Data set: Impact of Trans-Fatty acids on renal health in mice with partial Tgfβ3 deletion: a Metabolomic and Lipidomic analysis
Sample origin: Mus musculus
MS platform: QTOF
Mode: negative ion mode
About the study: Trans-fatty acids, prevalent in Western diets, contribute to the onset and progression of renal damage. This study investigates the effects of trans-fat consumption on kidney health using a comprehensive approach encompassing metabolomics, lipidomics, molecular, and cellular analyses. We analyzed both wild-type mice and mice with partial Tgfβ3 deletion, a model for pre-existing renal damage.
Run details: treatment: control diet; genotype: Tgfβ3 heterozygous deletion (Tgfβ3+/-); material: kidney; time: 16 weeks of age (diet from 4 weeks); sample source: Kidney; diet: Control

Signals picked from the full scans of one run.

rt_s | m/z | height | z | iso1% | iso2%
57 | 126.936 | 3.3e3 | - | - | -
57 | 261.873 | 2.8e3 | 1 | 31 | 19
57 | 165.913 | 2.5e3 | - | - | -
57 | 333.077 | 2.0e3 | - | - | -
57 | 556.268 | 1.4e3 | - | - | -
57 | 186.937 | 1.4e3 | - | - | -
57 | 229.848 | 1.3e3 | - | - | -
57 | 239.116 | 1.3e3 | - | - | -
57 | 200.955 | 1.2e3 | - | - | -
57 | 153.092 | 1.1e3 | - | - | -
57 | 170.965 | 9.8e2 | - | - | -
58 | 532.268 | 1.6e3 | - | - | -
58 | 255.909 | 1.4e3 | - | - | -
58 | 172.960 | 1.3e3 | - | - | -
58 | 226.955 | 1.2e3 | - | - | -
59 | 498.290 | 3.7e3 | 1 | 36 | -
59 | 163.897 | 2.0e3 | - | - | -
59 | 255.105 | 1.5e3 | - | - | -
60 | 380.976 | 3.4e3 | - | - | -
60 | 214.861 | 1.5e3 | - | - | -
60 | 431.264 | 1.4e3 | - | - | -
60 | 1047.937 | 1.2e3 | - | - | -
60 | 473.284 | 1.1e3 | - | - | -
61 | 558.119 | 3.3e3 | 1 | 40 | -
61 | 267.114 | 3.2e3 | - | - | -
61 | 459.203 | 2.3e3 | - | - | -
61 | 351.218 | 1.5e3 | - | - | -
61 | 247.857 | 1.3e3 | - | - | -
61 | 375.218 | 9.8e2 | - | - | -
62 | 294.181 | 1.5e3 | - | - | -
62 | 221.155 | 1.3e3 | - | - | -
62 | 449.175 | 1.2e3 | - | - | -
62 | 287.223 | 1.0e3 | - | - | -
63 | 343.249 | 2.3e3 | 1 | 31 | -
63 | 365.166 | 1.7e3 | - | - | -
63 | 236.105 | 1.4e3 | - | - | -
64 | 430.973 | 2.9e3 | 1 | 21 | -
64 | 234.915 | 1.0e3 | - | - | -
68 | 61.989 | 1.6e3 | - | - | -
68 | 156.997 | 9.7e2 | - | - | -
